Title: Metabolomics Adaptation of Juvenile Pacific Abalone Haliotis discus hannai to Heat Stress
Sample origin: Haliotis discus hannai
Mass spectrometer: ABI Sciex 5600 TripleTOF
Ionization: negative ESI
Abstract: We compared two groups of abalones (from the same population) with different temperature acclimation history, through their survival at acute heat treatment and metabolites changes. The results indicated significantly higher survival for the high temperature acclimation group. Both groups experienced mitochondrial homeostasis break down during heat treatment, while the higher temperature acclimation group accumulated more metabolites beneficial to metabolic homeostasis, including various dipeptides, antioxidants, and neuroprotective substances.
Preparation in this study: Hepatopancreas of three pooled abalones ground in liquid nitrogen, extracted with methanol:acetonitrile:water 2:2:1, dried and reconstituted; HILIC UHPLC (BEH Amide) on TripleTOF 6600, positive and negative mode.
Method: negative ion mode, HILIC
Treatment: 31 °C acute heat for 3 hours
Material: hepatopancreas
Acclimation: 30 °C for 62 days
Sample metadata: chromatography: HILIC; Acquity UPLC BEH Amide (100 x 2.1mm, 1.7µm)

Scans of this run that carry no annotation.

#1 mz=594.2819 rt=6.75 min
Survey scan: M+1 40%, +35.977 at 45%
[61.985,85.7] [88.037,100.0] [111.023,85.7] [115.000,85.7] [116.071,85.7] [124.008,85.7] [138.022,85.7] [164.036,85.7] [191.082,85.7] [197.989,85.7] [204.038,85.7] [207.018,85.7] [225.065,85.7] [233.102,85.7] [313.006,100.0] [430.188,100.0] [558.230,100.0] [568.216,100.0]

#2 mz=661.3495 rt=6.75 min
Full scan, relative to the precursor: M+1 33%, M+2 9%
[61.991,7.6] [132.027,7.6] [209.055,7.6] [321.080,7.6] [443.239,30.2] [469.252,7.6] [487.285,7.6] [501.125,7.6] [541.187,7.6] [573.262,22.7] [581.189,7.6] [585.258,15.1] [594.210,7.6] [598.396,15.1] [601.160,15.1] [617.278,100.0] [629.298,15.1] [643.286,15.1]

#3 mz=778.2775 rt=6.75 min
[141.013,21.4] [163.029,21.4] [171.009,21.4] [195.050,21.4] [220.081,21.4] [232.018,21.4] [271.034,21.4] [311.166,21.4] [321.033,21.4] [325.175,50.0] [326.180,50.0] [333.063,21.4] [336.089,21.4] [617.296,100.0] [661.158,25.0] [661.314,100.0] [718.112,25.0] [761.223,25.0]

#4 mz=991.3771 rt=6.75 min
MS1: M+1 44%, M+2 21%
[81.011,28.6] [132.029,28.6] [157.010,28.6] [237.019,28.6] [433.017,28.6] [442.103,28.6] [449.095,28.6] [481.017,28.6] [527.730,28.6] [575.343,28.6] [577.202,28.6] [581.193,28.6] [601.225,28.6] [621.174,100.0] [671.202,28.6] [681.203,28.6] [685.119,28.6] [899.486,66.6]

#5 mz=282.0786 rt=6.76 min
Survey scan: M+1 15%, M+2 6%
[61.993,7.6] [73.981,7.6] [74.990,100.0] [78.958,8.9] [80.964,7.6] [89.024,7.6] [96.959,8.9] [98.026,7.6] [99.928,7.6] [108.014,7.6] [120.007,7.6] [124.011,8.9] [135.072,7.6] [154.070,7.6] [163.085,7.6] [174.018,7.6] [179.021,7.6] [202.084,8.9]

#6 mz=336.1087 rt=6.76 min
[45.994,6.5] [59.021,7.6] [61.989,57.3] [68.945,6.5] [71.018,15.1] [74.987,7.6] [78.956,6.5] [83.050,7.6] [85.026,7.6] [96.972,6.5] [100.041,7.6] [115.001,100.0] [119.042,7.6] [123.038,6.5] [124.069,6.5] [143.080,6.5] [257.928,7.6] [273.132,15.1]

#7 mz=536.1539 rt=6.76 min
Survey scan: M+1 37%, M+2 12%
[61.990,50.0] [74.024,42.9] [95.976,42.9] [99.009,42.9] [113.022,42.9] [116.928,42.9] [136.002,42.9] [168.059,50.0] [171.007,50.0] [227.070,42.9] [229.110,42.9] [363.132,42.9] [370.155,42.9] [394.101,50.0] [428.124,50.0] [454.094,100.0] [518.131,100.0] [534.460,50.0]

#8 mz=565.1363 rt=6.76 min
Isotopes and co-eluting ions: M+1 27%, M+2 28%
[61.989,25.0] [66.012,21.4] [79.967,21.4] [80.911,21.4] [96.961,21.4] [112.950,50.0] [179.027,25.0] [195.038,25.0] [271.057,25.0] [272.081,25.0] [407.124,25.0] [425.044,25.0] [477.166,25.0] [483.168,25.0] [485.147,100.0] [521.226,25.0] [536.144,25.0] [547.166,50.0]

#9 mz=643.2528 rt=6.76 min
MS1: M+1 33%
[61.989,33.3] [91.881,28.6] [99.044,28.6] [113.024,28.6] [118.050,28.6] [129.059,28.6] [179.055,28.6] [467.190,33.3] [483.254,33.3] [497.187,33.3] [528.237,33.3] [539.168,66.7] [565.098,66.7] [580.187,33.3] [581.186,33.3] [583.193,66.7] [599.184,100.0] [625.201,33.3]

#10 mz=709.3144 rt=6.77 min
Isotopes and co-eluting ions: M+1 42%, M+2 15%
[83.017,12.5] [87.013,12.5] [112.955,5.3] [124.007,12.5] [142.049,31.2] [170.047,18.7] [190.074,6.2] [202.068,100.0] [303.120,6.2] [393.139,31.2] [539.142,6.2] [571.184,6.2] [603.263,18.7] [629.263,12.5] [643.214,12.5] [649.212,12.5] [665.215,6.2] [691.286,18.7]

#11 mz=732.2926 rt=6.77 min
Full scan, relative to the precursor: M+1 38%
[87.009,50.0] [140.030,42.8] [142.048,42.8] [202.070,50.0] [277.101,50.0] [390.144,50.0] [393.162,100.0] [536.190,50.0] [608.164,50.0] [626.125,50.0] [626.252,50.0] [709.143,50.0] [709.281,100.0] [709.484,100.0] [713.859,50.0] [714.129,50.0] [714.234,100.0] [715.121,50.0]

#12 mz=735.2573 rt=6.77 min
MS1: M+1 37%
[74.992,15.9] [85.029,15.9] [86.019,15.9] [96.960,15.9] [113.021,37.0] [120.019,15.9] [124.000,15.9] [129.022,15.9] [155.065,15.9] [161.044,18.5] [169.054,15.9] [175.028,92.5] [207.087,18.5] [545.169,100.0] [615.000,18.5] [692.240,18.5] [714.253,37.0] [732.238,18.5]

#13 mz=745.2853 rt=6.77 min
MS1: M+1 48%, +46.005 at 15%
[61.991,42.9] [87.011,42.9] [131.027,42.9] [143.034,42.9] [143.990,42.9] [152.075,42.9] [156.066,42.9] [175.026,42.9] [293.174,50.0] [351.139,50.0] [542.178,100.0] [545.163,50.0] [655.245,50.0] [685.152,50.0] [727.273,50.0] [735.044,50.0] [735.211,50.0] [742.882,50.0]

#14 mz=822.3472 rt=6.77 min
[61.989,100.0] [87.006,17.1] [110.979,17.1] [113.019,17.1] [161.040,20.0] [229.073,17.1] [266.966,17.1] [278.089,17.1] [297.148,17.1] [325.178,17.1] [371.023,17.1] [512.195,80.0] [592.235,60.0] [613.248,40.0] [745.244,80.0] [762.219,20.0] [778.327,20.0] [804.318,20.0]

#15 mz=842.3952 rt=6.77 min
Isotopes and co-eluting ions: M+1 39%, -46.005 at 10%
[61.994,20.0] [80.913,17.1] [99.010,17.1] [124.016,17.1] [180.004,17.1] [191.022,17.1] [254.114,20.0] [280.092,17.1] [313.018,17.1] [326.918,17.1] [371.015,17.1] [377.155,17.1] [394.124,17.1] [475.204,20.0] [613.245,20.0] [621.254,100.0] [779.496,20.0] [822.313,40.0]

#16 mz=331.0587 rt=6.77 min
[57.979,33.3] [61.989,33.3] [71.014,28.6] [72.997,28.6] [78.965,66.7] [83.036,28.6] [87.011,33.3] [88.042,28.6] [88.990,66.7] [96.968,28.6] [99.010,33.3] [100.045,28.6] [152.993,100.0] [157.005,33.3] [171.011,66.7] [242.917,33.3] [312.901,33.3] [313.036,33.3]

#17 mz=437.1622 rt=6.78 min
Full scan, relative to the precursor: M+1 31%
[61.985,25.0] [71.012,21.4] [72.991,75.0] [78.960,21.4] [80.921,21.4] [85.025,21.4] [100.042,21.4] [113.030,50.0] [115.007,21.4] [116.068,21.4] [122.981,21.4] [133.021,50.0] [216.051,100.0] [234.060,50.0] [304.058,25.0] [357.193,50.0] [401.169,25.0] [419.181,25.0]

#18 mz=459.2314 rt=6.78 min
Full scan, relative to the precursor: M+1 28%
[59.014,100.0] [61.988,33.3] [73.031,33.3] [99.009,28.6] [113.065,28.6] [124.002,33.3] [127.049,33.3] [131.044,66.7] [133.013,33.3] [146.046,66.7] [161.040,33.3] [217.005,33.3] [257.060,66.7] [291.063,33.3] [295.131,66.7] [359.995,33.3] [424.161,66.7] [429.212,33.3]

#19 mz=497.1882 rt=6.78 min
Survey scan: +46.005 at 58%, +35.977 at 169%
[78.919,100.0] [87.007,42.9] [98.023,50.0] [113.021,42.9] [140.033,42.9] [193.026,50.0] [241.115,100.0] [287.092,50.0] [294.077,100.0] [300.070,50.0] [317.099,50.0] [339.192,50.0] [357.145,50.0] [359.102,50.0] [393.131,50.0] [453.178,50.0] [459.151,50.0] [479.225,50.0]

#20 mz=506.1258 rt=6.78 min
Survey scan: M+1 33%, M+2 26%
[61.989,66.7] [86.026,66.7] [120.010,66.7] [123.057,33.3] [128.041,66.7] [171.070,66.7] [179.016,33.3] [193.038,33.3] [198.070,33.3] [200.035,33.3] [201.034,66.7] [215.069,33.3] [224.067,100.0] [231.041,33.3] [249.057,100.0] [272.083,66.7] [304.070,66.7] [462.207,66.7]

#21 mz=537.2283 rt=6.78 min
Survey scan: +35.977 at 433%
[80.914,100.0] [87.007,50.0] [88.043,42.8] [105.016,50.0] [128.034,50.0] [141.016,50.0] [146.045,100.0] [164.068,42.8] [171.048,42.8] [175.074,50.0] [186.042,42.8] [195.046,42.8] [234.067,50.0] [253.045,50.0] [300.109,50.0] [361.116,50.0] [450.141,50.0] [519.139,50.0]

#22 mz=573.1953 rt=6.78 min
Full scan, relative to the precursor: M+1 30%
[61.989,20.0] [67.057,17.1] [89.018,20.0] [113.021,60.0] [116.922,20.0] [175.020,100.0] [251.079,20.0] [321.078,20.0] [383.112,20.0] [409.103,40.0] [427.095,40.0] [436.075,20.0] [469.118,20.0] [495.143,80.0] [513.140,80.0] [529.190,20.0] [554.941,20.0] [555.236,20.0]

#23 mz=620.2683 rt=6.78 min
[100.042,85.7] [116.925,85.7] [131.044,85.7] [152.032,85.7] [171.977,85.7] [186.046,85.7] [190.072,100.0] [224.987,85.7] [235.980,85.7] [243.022,85.7] [249.155,100.0] [256.038,85.7] [261.072,85.7] [273.111,85.7] [438.120,100.0] [457.145,100.0] [573.177,100.0] [602.215,100.0]

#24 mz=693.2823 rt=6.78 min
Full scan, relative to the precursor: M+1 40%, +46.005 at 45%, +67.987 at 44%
[116.925,42.8] [124.011,42.8] [128.036,42.8] [153.016,42.8] [155.036,42.8] [161.044,100.0] [216.060,50.0] [227.104,50.0] [411.135,50.0] [469.081,50.0] [483.152,50.0] [501.181,50.0] [519.255,50.0] [531.164,50.0] [543.183,50.0] [573.198,50.0] [620.232,50.0] [633.210,50.0]

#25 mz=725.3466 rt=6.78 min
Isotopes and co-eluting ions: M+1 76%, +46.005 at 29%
[141.014,42.8] [175.011,42.8] [208.036,42.8] [215.012,42.8] [227.106,42.8] [230.125,42.8] [268.124,42.8] [279.103,42.8] [288.143,42.8] [291.104,42.8] [305.073,42.8] [320.001,42.8] [328.078,42.8] [371.013,100.0] [467.190,50.0] [681.273,50.0] [693.220,50.0] [707.217,50.0]

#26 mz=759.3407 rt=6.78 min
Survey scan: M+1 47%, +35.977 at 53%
[142.051,28.6] [154.052,28.6] [161.046,33.3] [194.985,28.6] [286.052,28.6] [289.057,28.6] [291.029,33.3] [347.132,28.6] [349.046,28.6] [350.165,33.3] [354.904,28.6] [452.186,33.3] [512.199,100.0] [595.214,33.3] [696.454,33.3] [699.075,33.3] [725.311,33.3] [741.278,66.7]

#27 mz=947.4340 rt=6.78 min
[72.992,100.0] [141.018,100.0] [216.051,100.0] [265.068,100.0] [282.057,100.0] [349.051,100.0] [363.057,100.0] [392.142,100.0] [410.166,100.0] [421.087,100.0] [460.284,100.0] [502.213,100.0] [511.146,100.0] [512.192,100.0] [543.242,100.0] [563.172,100.0] [595.090,100.0] [725.281,100.0]

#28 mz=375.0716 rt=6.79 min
[57.035,28.6] [59.015,66.7] [60.991,28.6] [61.992,100.0] [75.013,33.3] [85.029,66.7] [87.007,66.7] [88.039,33.3] [99.009,28.6] [99.924,28.6] [112.016,66.7] [113.021,66.7] [129.023,33.3] [153.018,33.3] [180.044,33.3] [195.052,66.7] [217.005,33.3] [258.264,33.3]

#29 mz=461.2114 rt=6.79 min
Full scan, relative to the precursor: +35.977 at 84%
[59.021,100.0] [61.992,50.0] [71.015,42.8] [72.992,50.0] [87.007,50.0] [113.040,42.8] [114.965,42.8] [131.028,42.8] [133.011,100.0] [161.028,42.8] [172.045,42.8] [173.014,50.0] [210.037,50.0] [215.069,100.0] [217.106,50.0] [233.079,100.0] [371.178,50.0] [425.001,50.0]

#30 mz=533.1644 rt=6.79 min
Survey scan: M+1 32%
[61.986,25.0] [80.919,100.0] [126.007,25.0] [179.051,25.0] [338.116,21.4] [339.081,21.4] [353.120,25.0] [356.213,25.0] [372.997,25.0] [375.040,25.0] [434.038,25.0] [437.085,50.0] [453.101,25.0] [470.290,75.0] [471.135,25.0] [497.109,25.0] [515.135,75.0] [515.256,50.0]

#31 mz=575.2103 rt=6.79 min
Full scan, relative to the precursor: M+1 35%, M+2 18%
[61.991,32.9] [87.005,14.1] [88.016,14.1] [94.972,16.5] [113.024,65.9] [122.976,100.0] [145.051,16.5] [161.044,16.5] [163.065,16.5] [192.047,16.5] [205.073,16.5] [223.079,16.5] [395.126,16.5] [413.120,16.5] [437.191,16.5] [455.143,16.5] [515.126,16.5] [557.155,32.9]

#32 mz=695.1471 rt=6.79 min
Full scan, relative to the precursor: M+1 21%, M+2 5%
[78.958,2.2] [96.971,1.1] [111.020,1.1] [211.002,32.7] [225.014,1.1] [243.013,1.1] [305.019,2.2] [322.043,2.2] [323.030,100.0] [353.051,1.1] [357.068,2.2] [389.073,1.1] [402.983,1.1] [469.096,17.1] [549.045,33.7] [654.785,1.1] [659.136,2.2] [677.273,2.2]

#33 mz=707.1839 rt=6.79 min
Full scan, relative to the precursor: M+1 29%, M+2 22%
[61.993,25.0] [180.995,21.4] [201.034,21.4] [204.916,21.4] [211.002,50.0] [243.015,21.4] [254.989,21.4] [273.111,21.4] [297.003,21.4] [323.032,100.0] [469.090,25.0] [515.275,21.4] [533.194,21.4] [549.045,75.0] [587.140,50.0] [645.201,25.0] [695.149,25.0] [695.316,25.0]

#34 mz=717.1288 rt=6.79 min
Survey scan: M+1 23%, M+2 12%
[72.993,28.6] [124.007,28.6] [127.001,28.6] [141.014,28.6] [154.999,28.6] [232.989,28.6] [243.015,28.6] [249.050,28.6] [265.160,66.6] [305.017,28.6] [323.017,66.6] [345.004,33.3] [389.073,100.0] [571.029,33.3] [673.282,33.3] [699.220,33.3] [707.150,33.3] [707.322,33.3]

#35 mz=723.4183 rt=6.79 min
[61.989,100.0] [119.043,21.4] [179.053,25.0] [341.102,50.0] [349.122,21.4] [353.072,21.4] [360.790,21.4] [369.099,21.4] [371.069,21.4] [503.162,25.0] [522.211,25.0] [586.724,50.0] [679.341,50.0] [701.332,25.0] [705.219,25.0] [717.065,75.0] [717.200,25.0] [721.063,50.0]

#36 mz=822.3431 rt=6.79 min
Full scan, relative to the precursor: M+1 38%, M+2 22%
[61.988,100.0] [71.018,10.1] [88.986,10.1] [175.033,10.1] [196.021,10.1] [204.046,10.1] [219.985,10.1] [323.020,10.1] [336.759,11.8] [350.139,10.1] [403.096,10.1] [452.186,23.5] [512.205,47.0] [613.241,23.5] [701.983,11.8] [723.253,11.8] [723.367,35.3] [778.327,11.8]

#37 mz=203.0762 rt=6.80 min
[59.017,100.0] [61.021,12.1] [73.044,14.1] [74.028,14.1] [77.045,12.1] [84.048,12.1] [84.990,12.1] [87.047,14.1] [95.021,12.1] [98.000,12.1] [99.012,12.1] [101.064,12.1] [102.054,42.3] [113.068,14.1] [115.077,14.1] [128.039,28.2] [141.071,12.1] [143.115,12.1]

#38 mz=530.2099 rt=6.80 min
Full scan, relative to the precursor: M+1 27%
[58.033,3.2] [61.990,28.3] [83.018,3.2] [86.024,3.2] [89.020,2.7] [96.958,2.7] [115.004,2.7] [129.011,2.7] [142.048,40.1] [143.086,2.7] [163.063,6.4] [202.082,3.2] [205.071,3.2] [368.103,6.4] [400.057,3.2] [447.890,3.2] [467.184,100.0] [468.275,3.2]

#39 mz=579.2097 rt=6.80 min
[61.990,15.6] [95.983,6.7] [121.996,6.7] [124.007,6.7] [126.900,23.4] [139.055,6.7] [142.056,7.8] [157.016,6.7] [202.066,7.8] [253.027,6.7] [271.050,6.7] [276.124,6.7] [297.049,7.8] [421.070,7.8] [467.184,100.0] [499.157,7.8] [535.097,7.8] [579.202,15.6]

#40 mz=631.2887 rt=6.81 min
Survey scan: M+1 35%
[61.986,20.1] [96.952,20.1] [109.039,17.2] [124.010,17.2] [154.012,20.1] [166.067,20.1] [387.138,20.1] [405.164,20.1] [467.175,60.3] [477.169,17.2] [477.301,17.2] [489.182,20.1] [551.217,60.3] [568.379,40.2] [587.180,20.1] [595.255,20.1] [613.227,100.0] [631.287,79.4]

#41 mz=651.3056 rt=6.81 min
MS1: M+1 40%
[142.053,42.9] [150.049,42.9] [150.197,42.9] [161.047,42.9] [186.036,50.0] [192.033,42.9] [261.093,50.0] [328.093,42.9] [365.119,42.9] [384.932,42.9] [475.133,50.0] [492.052,42.9] [517.990,42.9] [607.260,50.0] [613.252,50.0] [631.231,100.0] [633.188,50.0] [649.090,50.0]

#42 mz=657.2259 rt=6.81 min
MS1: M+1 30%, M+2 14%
[71.014,11.0] [325.152,11.0] [328.982,12.8] [410.952,12.8] [498.947,11.0] [502.982,11.0] [505.187,11.0] [508.208,11.0] [515.202,12.8] [533.203,51.2] [543.189,12.8] [574.972,12.8] [577.238,100.0] [595.412,25.6] [613.186,25.6] [639.161,12.8] [651.283,38.4] [655.112,12.8]

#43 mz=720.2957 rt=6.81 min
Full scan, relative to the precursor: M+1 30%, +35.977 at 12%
[87.011,14.3] [175.022,14.3] [198.039,14.3] [216.047,16.7] [222.096,14.3] [234.058,16.7] [247.071,16.7] [295.093,16.7] [337.125,16.7] [439.153,16.7] [457.160,16.7] [462.173,66.7] [499.173,16.7] [587.214,16.7] [619.210,33.3] [657.189,100.0] [661.230,16.7] [702.274,16.7]

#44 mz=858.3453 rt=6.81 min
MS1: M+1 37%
[77.009,21.4] [175.020,25.0] [227.100,25.0] [249.061,21.4] [291.065,50.0] [309.077,50.0] [343.940,21.4] [347.122,21.4] [392.103,25.0] [410.126,100.0] [411.365,21.4] [422.305,21.4] [447.164,21.4] [586.159,100.0] [668.245,100.0] [720.252,50.0] [798.192,25.0] [855.648,25.0]

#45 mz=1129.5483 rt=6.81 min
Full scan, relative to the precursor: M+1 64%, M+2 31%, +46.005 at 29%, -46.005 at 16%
[80.919,9.4] [175.005,10.9] [189.000,9.4] [227.102,9.4] [229.082,9.4] [302.067,9.4] [416.113,9.4] [447.173,9.4] [469.906,9.4] [512.917,9.4] [568.145,9.4] [586.156,10.9] [588.400,9.4] [858.326,100.0] [1009.907,10.9] [1026.237,10.9] [1069.271,10.9] [1112.059,10.9]

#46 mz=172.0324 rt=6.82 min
[82.034,85.7] [83.065,100.0]

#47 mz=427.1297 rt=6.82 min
[57.974,100.0] [59.015,50.0] [61.988,42.8] [71.016,42.8] [72.991,50.0] [83.053,42.8] [89.026,50.0] [101.023,50.0] [110.985,50.0] [113.024,50.0] [131.033,100.0] [150.016,100.0] [157.017,50.0] [161.040,100.0] [175.018,100.0] [246.981,50.0] [283.257,100.0] [391.113,50.0]

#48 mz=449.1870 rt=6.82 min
[61.994,50.0] [71.014,42.8] [72.992,42.8] [78.923,50.0] [87.013,42.8] [96.957,100.0] [101.026,50.0] [115.003,42.8] [128.036,50.0] [141.014,42.8] [145.022,42.8] [154.049,42.8] [166.012,50.0] [173.003,50.0] [183.071,100.0] [216.051,50.0] [267.124,50.0] [386.218,100.0]

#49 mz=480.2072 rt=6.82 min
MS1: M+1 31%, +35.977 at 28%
[61.991,17.7] [75.006,17.7] [96.956,17.7] [104.034,17.7] [105.013,35.4] [115.009,17.7] [122.976,35.4] [124.008,17.7] [128.036,17.7] [142.059,17.7] [144.063,17.7] [146.040,100.0] [165.065,17.7] [172.065,17.7] [183.081,17.7] [202.018,35.4] [227.061,35.4] [361.113,35.4]

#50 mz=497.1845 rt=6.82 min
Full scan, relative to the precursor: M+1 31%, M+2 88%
[96.956,50.0] [100.041,100.0] [101.027,50.0] [130.018,50.0] [146.040,50.0] [155.048,50.0] [174.036,50.0] [193.032,100.0] [194.015,50.0] [197.053,50.0] [229.080,50.0] [246.059,50.0] [294.101,50.0] [320.096,42.9] [336.160,50.0] [347.077,50.0] [359.094,50.0] [446.849,50.0]

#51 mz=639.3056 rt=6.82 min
[96.960,42.9] [157.091,42.9] [170.992,42.9] [175.022,50.0] [184.084,42.9] [197.047,42.9] [229.088,42.9] [232.020,42.9] [273.032,42.9] [276.068,42.9] [317.016,42.9] [323.100,42.9] [339.202,42.9] [449.178,100.0] [481.162,50.0] [497.300,50.0] [540.944,50.0] [621.285,50.0]

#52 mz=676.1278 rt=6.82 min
[96.957,50.0] [182.023,42.9] [195.050,42.9] [196.034,42.9] [216.901,42.9] [218.018,42.9] [229.009,42.9] [294.039,42.9] [321.050,50.0] [408.000,50.0] [519.097,50.0] [533.953,50.0] [534.973,100.0] [540.072,50.0] [578.160,50.0] [632.209,50.0] [639.143,50.0] [639.246,50.0]

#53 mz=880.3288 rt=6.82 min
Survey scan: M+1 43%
[98.085,85.7] [263.040,85.7] [291.036,85.7] [306.075,85.7] [358.120,85.7] [394.040,85.7] [453.151,85.7] [498.149,85.7] [505.200,85.7] [546.111,85.7] [553.843,85.7] [556.621,85.7] [561.209,85.7] [570.160,85.7] [579.029,85.7] [599.407,85.7] [676.235,100.0] [836.270,100.0]

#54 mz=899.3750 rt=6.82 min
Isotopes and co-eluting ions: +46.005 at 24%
[216.053,100.0] [338.049,85.7] [353.067,85.7] [401.084,85.7] [467.184,85.7] [503.174,85.7] [522.201,100.0] [546.164,85.7] [573.157,100.0] [587.276,85.7] [593.192,85.7] [611.172,100.0] [616.248,85.7] [695.197,85.7] [723.068,85.7] [733.227,85.7] [880.277,100.0] [880.410,100.0]

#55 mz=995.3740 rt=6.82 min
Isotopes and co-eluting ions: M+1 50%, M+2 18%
[85.028,6.7] [96.961,7.8] [133.032,6.7] [175.020,7.8] [184.010,6.7] [189.040,6.7] [195.199,6.7] [216.909,7.8] [335.231,6.7] [341.100,6.7] [365.116,6.7] [545.182,7.8] [897.194,7.8] [899.325,15.6] [935.318,7.8] [968.416,7.8] [977.314,100.0] [992.104,7.8]

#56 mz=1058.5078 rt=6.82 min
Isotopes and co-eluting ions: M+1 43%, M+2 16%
[96.961,28.6] [98.956,28.6] [216.897,28.6] [353.072,28.6] [373.148,28.6] [434.050,28.6] [506.113,28.6] [513.175,28.6] [545.169,28.6] [561.199,28.6] [640.956,28.6] [644.248,28.6] [657.200,28.6] [658.966,28.6] [675.205,28.6] [977.305,33.3] [995.329,100.0] [1040.253,33.3]

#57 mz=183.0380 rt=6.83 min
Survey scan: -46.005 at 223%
[42.001,42.8] [59.014,42.8] [78.956,42.8] [82.975,42.8] [98.956,42.8] [103.040,42.8] [111.044,42.8] [112.012,42.8] [120.937,100.0]

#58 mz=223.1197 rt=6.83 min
[59.018,33.3] [72.993,28.6] [74.989,33.3] [78.961,66.7] [79.957,28.6] [80.967,33.3] [90.972,28.6] [94.976,28.6] [96.960,66.7] [110.985,28.6] [124.957,28.6] [135.045,28.6] [145.026,33.3] [149.010,100.0] [151.043,28.6] [163.107,28.6] [166.065,28.6] [169.025,28.6]

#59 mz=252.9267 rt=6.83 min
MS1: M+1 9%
[59.016,2.8] [71.014,2.4] [76.971,2.8] [78.961,2.4] [79.958,5.6] [90.008,2.4] [96.042,2.4] [96.961,100.0] [98.954,2.4] [111.048,2.4] [124.008,2.4] [125.018,2.4] [133.000,2.4] [151.075,2.4] [151.999,2.4] [154.945,5.6] [156.922,5.6] [172.951,2.8]

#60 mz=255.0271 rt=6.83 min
[42.000,4.3] [61.985,3.7] [65.039,3.7] [73.982,3.7] [76.974,4.3] [78.959,17.3] [79.958,8.7] [85.008,4.3] [94.979,13.0] [96.961,53.3] [98.953,3.7] [101.021,3.7] [135.908,8.7] [150.934,21.7] [156.926,96.6] [174.935,100.0] [194.923,21.7] [236.885,21.7]

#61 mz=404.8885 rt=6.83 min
[59.013,20.0] [78.958,17.1] [79.953,20.0] [96.957,100.0] [99.043,17.1] [131.033,20.0] [136.980,17.1] [139.069,17.1] [174.929,17.1] [182.012,20.0] [191.020,17.1] [198.999,17.1] [223.004,17.1] [228.107,17.1] [245.000,17.1] [306.893,20.0] [324.917,60.0] [325.061,20.0]

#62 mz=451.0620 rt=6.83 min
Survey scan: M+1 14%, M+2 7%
[79.960,6.9] [80.959,2.0] [87.007,4.6] [96.960,100.0] [98.956,4.6] [122.976,2.3] [145.006,2.3] [175.026,4.6] [195.050,16.0] [216.053,2.3] [216.905,15.6] [232.882,4.6] [265.054,4.6] [291.013,2.3] [314.871,2.3] [330.838,41.9] [352.832,2.3] [353.072,11.5]

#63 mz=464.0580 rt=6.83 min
[59.013,5.0] [73.034,5.8] [79.956,5.0] [86.039,5.0] [87.005,11.6] [88.121,5.0] [96.961,100.0] [97.969,5.0] [99.009,5.0] [101.023,23.1] [145.012,41.7] [157.019,5.8] [175.028,28.9] [261.118,11.6] [274.024,5.8] [321.053,5.8] [366.070,11.6] [451.314,5.8]

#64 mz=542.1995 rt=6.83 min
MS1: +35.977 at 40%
[72.995,25.0] [88.983,21.4] [95.009,21.4] [96.959,50.0] [98.954,21.4] [101.021,21.4] [111.007,25.0] [113.019,25.0] [119.045,21.4] [124.008,25.0] [125.034,21.4] [133.013,21.4] [174.935,50.0] [321.086,25.0] [339.086,100.0] [389.060,25.0] [482.131,25.0] [498.090,25.0]

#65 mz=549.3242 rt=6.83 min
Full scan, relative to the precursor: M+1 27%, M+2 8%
[96.960,100.0] [330.831,2.0]

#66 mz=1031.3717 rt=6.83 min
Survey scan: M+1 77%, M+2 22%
[96.960,100.0] [174.946,28.6] [194.936,28.6] [216.901,28.6] [270.149,28.6] [287.047,28.6] [463.144,28.6] [464.100,28.6] [477.990,28.6] [549.144,28.6] [564.150,28.6] [680.298,28.6] [707.651,28.6] [713.994,28.6] [757.173,33.3] [835.775,28.6] [884.139,28.6] [906.208,28.6]

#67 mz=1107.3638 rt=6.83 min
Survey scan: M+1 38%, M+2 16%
[57.025,2.0] [79.960,2.0] [96.961,6.9] [113.030,2.0] [157.012,2.0] [175.029,2.0] [463.144,2.3] [545.169,2.3] [572.468,2.3] [717.208,2.3] [1009.340,100.0] [1009.581,2.3] [1010.041,4.6] [1010.318,4.6] [1019.420,4.6] [1031.327,2.3] [1103.771,2.3] [1103.874,2.3]

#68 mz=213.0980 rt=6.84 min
[59.013,10.4] [68.995,10.4] [71.013,10.4] [76.971,100.0] [78.963,12.1] [92.048,10.4] [94.983,48.4] [96.959,12.1] [98.024,12.1] [108.046,10.4] [136.918,24.2] [150.935,10.4] [156.935,36.3] [168.990,10.4] [178.882,10.4]

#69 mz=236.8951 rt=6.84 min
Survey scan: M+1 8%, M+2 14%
[69.035,4.8] [76.978,11.1] [86.996,4.8] [89.042,4.8] [96.961,5.6] [98.026,4.8] [98.950,5.6] [131.083,4.8] [150.067,4.8] [152.912,4.8] [156.926,100.0] [158.959,4.8] [169.100,4.8] [172.042,4.8] [176.968,4.8]

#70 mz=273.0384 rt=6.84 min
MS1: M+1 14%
[58.029,1.0] [59.013,6.1] [69.038,1.0] [75.962,1.0] [76.967,2.4] [85.029,2.4] [93.036,1.2] [94.979,6.1] [96.957,3.6] [97.942,1.0] [111.011,1.0] [121.040,1.0] [128.029,1.0] [156.928,32.0] [174.823,1.2] [174.935,100.0] [213.159,1.2] [236.898,1.2]

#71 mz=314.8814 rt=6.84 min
[96.960,100.0] [136.937,8.4] [174.938,2.6] [216.891,29.2] [223.025,1.7] [234.897,1.7] [254.857,1.7] [255.227,1.7]

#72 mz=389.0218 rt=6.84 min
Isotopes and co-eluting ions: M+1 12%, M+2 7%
[59.017,4.9] [79.969,4.2] [83.013,4.2] [87.009,4.2] [96.960,100.0] [124.007,4.2] [129.046,4.2] [134.047,4.2] [159.037,4.2] [165.069,4.2] [181.012,4.2] [193.990,4.2] [210.074,4.2] [216.897,9.9] [217.038,4.2] [223.020,4.2] [235.048,4.2] [273.099,4.2]

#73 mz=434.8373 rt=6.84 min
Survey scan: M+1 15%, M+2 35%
[83.018,2.3] [89.023,2.3] [96.959,45.3] [113.022,2.6] [136.937,2.3] [137.056,2.3] [173.075,2.3] [181.092,2.3] [193.040,2.6] [194.934,2.3] [216.912,100.0] [222.249,2.3] [238.886,5.3] [296.860,2.6] [314.861,15.3] [318.828,2.6] [336.846,21.1] [337.053,2.6]

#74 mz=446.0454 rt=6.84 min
[72.013,4.3] [79.960,5.0] [80.968,4.3] [81.954,5.0] [96.959,100.0] [97.964,4.3] [98.968,4.3] [101.019,4.3] [142.011,4.3] [145.011,4.3] [157.012,4.3] [173.005,4.3] [175.026,5.0] [216.901,5.0] [238.882,9.9] [300.116,5.0] [314.858,5.0] [336.834,5.0]
